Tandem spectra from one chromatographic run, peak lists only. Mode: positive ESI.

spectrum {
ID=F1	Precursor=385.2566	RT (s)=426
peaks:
84.9837 ... 4
102.0114 ... 19
118.9743 ... 4
153.1312 ... 4
160.9934 ... 59
162.9913 ... 4
231.1025 ... 7
273.1206 ... 100
274.1236 ... 9
275.1120 ... 16
}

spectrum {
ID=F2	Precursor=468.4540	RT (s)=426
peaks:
172.1137 ... 24
241.1510 ... 10
311.2957 ... 68
312.2971 ... 9
328.3159 ... 37
368.3497 ... 100
370.3581 ... 11
386.1879 ... 8
413.3629 ... 9
429.8569 ... 10
}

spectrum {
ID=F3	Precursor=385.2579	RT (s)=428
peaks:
102.0132 ... 40
118.9760 ... 5
160.9958 ... 64
161.9978 ... 3
162.9895 ... 6
231.1003 ... 4
273.1231 ... 100
274.1237 ... 12
275.1173 ... 10
}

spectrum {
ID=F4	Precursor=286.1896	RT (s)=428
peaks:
146.0565 ... 12
147.0677 ... 9
174.0571 ... 15
175.0651 ... 92
176.0704 ... 15
186.0562 ... 100
188.0714 ... 17
189.0741 ... 15
200.0718 ... 14
202.0847 ... 12
}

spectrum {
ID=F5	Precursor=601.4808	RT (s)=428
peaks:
160.0710 ... 79
226.9945 ... 100
260.1608 ... 97
261.1693 ... 97
291.1989 ... 77
311.2861 ... 72
314.2168 ... 72
323.3321 ... 87
457.2679 ... 74
598.3942 ... 77
}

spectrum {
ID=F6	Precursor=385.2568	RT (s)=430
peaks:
102.0128 ... 41
118.9716 ... 14
126.0372 ... 10
130.1510 ... 4
160.9949 ... 76
161.9927 ... 4
231.0938 ... 6
273.1214 ... 100
274.1209 ... 15
275.1246 ... 13
}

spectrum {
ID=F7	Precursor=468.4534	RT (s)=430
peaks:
84.0816 ... 14
172.1144 ... 51
311.2903 ... 77
328.3296 ... 13
341.9178 ... 16
368.3542 ... 100
369.3541 ... 17
370.3474 ... 14
412.7603 ... 15
468.4494 ... 22
}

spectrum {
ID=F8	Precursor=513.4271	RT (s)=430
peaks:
169.1968 ... 100
189.1184 ... 62
200.0625 ... 57
265.2224 ... 60
311.1283 ... 62
314.2390 ... 60
329.2380 ... 55
371.1452 ... 95
410.4068 ... 90
486.8580 ... 95
}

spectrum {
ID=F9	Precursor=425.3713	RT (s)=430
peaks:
111.0972 ... 50
131.0542 ... 50
147.1265 ... 54
163.1498 ... 60
288.1935 ... 65
422.3854 ... 100
}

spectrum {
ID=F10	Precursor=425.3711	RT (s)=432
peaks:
148.0871 ... 18
217.8506 ... 15
327.1950 ... 10
385.1516 ... 15
391.2424 ... 12
393.2495 ... 16
407.3003 ... 10
409.2595 ... 15
423.3261 ... 100
}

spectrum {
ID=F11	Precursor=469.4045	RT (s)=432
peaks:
84.0760 ... 10
102.0972 ... 9
116.0559 ... 17
172.1190 ... 32
203.1673 ... 9
311.2964 ... 68
328.3158 ... 24
368.3517 ... 100
369.3544 ... 56
467.3965 ... 15
}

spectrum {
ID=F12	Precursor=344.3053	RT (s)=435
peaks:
110.1055 ... 9
128.0801 ... 9
189.0752 ... 9
230.1567 ... 15
245.1848 ... 15
258.1859 ... 9
313.2465 ... 11
314.2580 ... 14
328.2633 ... 76
329.2725 ... 100
}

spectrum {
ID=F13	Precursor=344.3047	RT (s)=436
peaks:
145.0549 ... 11
175.0679 ... 12
188.0777 ... 10
202.1229 ... 11
230.1613 ... 19
240.2434 ... 15
245.1786 ... 19
328.2645 ... 100
329.2756 ... 23
330.2768 ... 13
}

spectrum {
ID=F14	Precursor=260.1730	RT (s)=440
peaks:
89.0382 ... 11
146.0646 ... 9
147.0669 ... 28
159.0638 ... 18
175.0617 ... 100
176.0698 ... 22
188.0701 ... 15
204.0937 ... 9
245.1665 ... 9
258.1484 ... 19
}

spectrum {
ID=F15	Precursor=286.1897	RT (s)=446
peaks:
146.0616 ... 38
147.0733 ... 19
148.0721 ... 23
174.0525 ... 21
175.0579 ... 100
186.0605 ... 51
187.1089 ... 19
188.0788 ... 42
200.0727 ... 41
201.0838 ... 34
}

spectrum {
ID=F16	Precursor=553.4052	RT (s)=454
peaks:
258.1431 ... 4
263.2084 ... 4
312.1714 ... 6
313.1831 ... 100
314.1844 ... 14
315.1826 ... 5
440.2413 ... 4
459.3684 ... 3
550.6281 ... 9
551.4381 ... 4
}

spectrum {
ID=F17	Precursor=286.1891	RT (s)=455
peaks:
146.0660 ... 31
160.0706 ... 15
174.0525 ... 19
175.0634 ... 66
176.0804 ... 16
186.0561 ... 100
188.0697 ... 64
189.0744 ... 30
202.0869 ... 19
284.3314 ... 30
}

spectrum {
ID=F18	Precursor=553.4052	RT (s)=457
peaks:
90.9246 ... 7
145.9610 ... 7
263.2061 ... 9
273.1062 ... 8
302.1761 ... 7
313.1830 ... 100
314.1817 ... 16
315.1739 ... 10
550.6166 ... 10
551.6318 ... 28
}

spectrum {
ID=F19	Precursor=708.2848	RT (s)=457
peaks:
299.0276 ... 12
315.0572 ... 11
333.0641 ... 16
383.0852 ... 10
415.1050 ... 8
651.2031 ... 17
667.2371 ... 100
668.2390 ... 24
669.2341 ... 43
670.2295 ... 7
}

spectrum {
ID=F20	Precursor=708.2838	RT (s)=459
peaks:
299.0204 ... 16
315.0541 ... 10
383.0820 ... 7
433.1172 ... 16
651.2100 ... 19
653.2106 ... 8
667.2365 ... 100
668.2427 ... 29
669.2334 ... 40
670.2341 ... 10
}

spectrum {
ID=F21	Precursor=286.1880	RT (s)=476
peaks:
146.0599 ... 28
147.0707 ... 18
158.0578 ... 21
174.0629 ... 31
175.0661 ... 46
176.0616 ... 24
186.0537 ... 100
188.0694 ... 43
266.1441 ... 24
284.3207 ... 23
}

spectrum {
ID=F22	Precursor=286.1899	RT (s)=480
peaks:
132.0759 ... 22
156.0778 ... 22
158.0588 ... 23
174.0461 ... 23
175.0608 ... 97
186.0563 ... 100
190.0811 ... 22
200.0727 ... 31
202.0841 ... 40
204.1006 ... 33
}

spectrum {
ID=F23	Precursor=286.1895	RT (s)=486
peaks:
119.0739 ... 24
133.0446 ... 27
159.0664 ... 48
175.0609 ... 65
186.0557 ... 100
187.0529 ... 28
188.0689 ... 26
189.0781 ... 43
265.0735 ... 33
284.3318 ... 52
}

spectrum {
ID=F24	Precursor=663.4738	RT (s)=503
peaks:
327.0797 ... 14
383.1433 ... 50
439.2036 ... 62
440.2053 ... 12
495.2628 ... 100
496.2644 ... 54
551.3223 ... 55
552.3311 ... 18
607.3943 ... 35
608.3982 ... 15
}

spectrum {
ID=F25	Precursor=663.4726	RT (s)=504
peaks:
327.0783 ... 17
383.1476 ... 23
439.2040 ... 85
440.2041 ... 19
495.2655 ... 100
496.2726 ... 52
551.3284 ... 92
552.3348 ... 29
607.3943 ... 21
608.3964 ... 33
}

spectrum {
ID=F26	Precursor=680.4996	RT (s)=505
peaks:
383.1399 ... 31
439.2059 ... 62
495.2623 ... 100
496.2683 ... 23
551.3271 ... 74
552.3360 ... 20
607.3903 ... 52
608.3914 ... 41
663.4474 ... 21
664.4547 ... 14
}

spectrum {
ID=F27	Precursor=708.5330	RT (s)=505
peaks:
383.1329 ... 25
439.2012 ... 50
440.2014 ... 33
495.2666 ... 89
551.3246 ... 61
552.3290 ... 47
607.3865 ... 100
608.3885 ... 40
663.4627 ... 41
664.4417 ... 12
}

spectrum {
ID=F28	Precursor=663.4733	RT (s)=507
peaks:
383.1439 ... 20
384.1360 ... 17
439.1993 ... 58
440.2124 ... 21
495.2663 ... 100
496.2688 ... 32
551.3259 ... 98
552.3345 ... 28
553.3426 ... 12
607.3897 ... 34
}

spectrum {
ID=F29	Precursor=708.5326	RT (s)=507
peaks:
383.1298 ... 10
439.2033 ... 45
495.2638 ... 100
496.2707 ... 21
551.3263 ... 55
552.3292 ... 18
607.3840 ... 68
608.3898 ... 36
663.4522 ... 28
664.4564 ... 10
}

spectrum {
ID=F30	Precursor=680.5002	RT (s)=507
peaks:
383.1400 ... 26
439.2016 ... 61
440.2032 ... 36
495.2639 ... 100
496.2661 ... 40
551.3271 ... 76
552.3285 ... 29
607.3881 ... 70
608.3922 ... 33
663.4509 ... 24
}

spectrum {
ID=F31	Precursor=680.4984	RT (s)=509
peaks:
383.1388 ... 15
439.2039 ... 43
440.2033 ... 12
495.2639 ... 100
496.2737 ... 24
551.3292 ... 76
552.3289 ... 24
607.3914 ... 55
608.3958 ... 33
663.4556 ... 19
}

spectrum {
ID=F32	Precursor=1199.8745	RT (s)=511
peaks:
537.3973 ... 100
538.3994 ... 26
539.3987 ... 7
685.4387 ... 13
686.4408 ... 5
}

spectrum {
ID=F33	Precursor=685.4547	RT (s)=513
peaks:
384.1467 ... 35
386.7415 ... 61
440.1959 ... 88
495.2877 ... 78
496.2696 ... 86
497.2654 ... 47
552.3318 ... 100
553.3260 ... 49
608.3985 ... 57
609.4026 ... 67
}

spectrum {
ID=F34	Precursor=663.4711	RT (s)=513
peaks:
327.0807 ... 14
383.1391 ... 40
439.2016 ... 50
440.2007 ... 16
495.2645 ... 100
496.2753 ... 28
551.3283 ... 63
552.3366 ... 14
607.3934 ... 22
608.3833 ... 14
}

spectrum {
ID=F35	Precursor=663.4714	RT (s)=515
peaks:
327.0765 ... 15
383.1422 ... 47
384.1493 ... 11
439.2043 ... 54
440.2119 ... 12
495.2652 ... 100
496.2690 ... 22
551.3253 ... 65
552.3313 ... 49
607.3979 ... 19
}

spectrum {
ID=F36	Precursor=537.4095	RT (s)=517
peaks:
270.1859 ... 62
278.1859 ... 89
282.2938 ... 86
301.3680 ... 100
369.1983 ... 89
370.2051 ... 62
429.4352 ... 54
487.5465 ... 81
}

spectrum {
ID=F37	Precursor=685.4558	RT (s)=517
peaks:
324.2142 ... 75
327.2281 ... 37
342.9196 ... 100
439.2116 ... 41
441.2043 ... 57
495.2687 ... 53
497.2631 ... 41
553.3101 ... 49
554.3600 ... 45
666.4501 ... 53
}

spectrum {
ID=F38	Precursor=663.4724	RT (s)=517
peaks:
383.1415 ... 34
439.2005 ... 77
440.2041 ... 15
495.2670 ... 68
496.2708 ... 35
497.2631 ... 31
551.3251 ... 100
552.3278 ... 42
553.3250 ... 20
607.3924 ... 21
}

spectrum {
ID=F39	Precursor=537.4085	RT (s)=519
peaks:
177.1054 ... 79
401.2008 ... 83
534.5327 ... 100
}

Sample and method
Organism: Pseudomonas aeruginosa
Instrument: microTOF LC
Extract: ethyl acetate/methanol
Genotype: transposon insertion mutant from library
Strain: PA14
Data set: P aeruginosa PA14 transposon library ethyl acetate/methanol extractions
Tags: proteomics
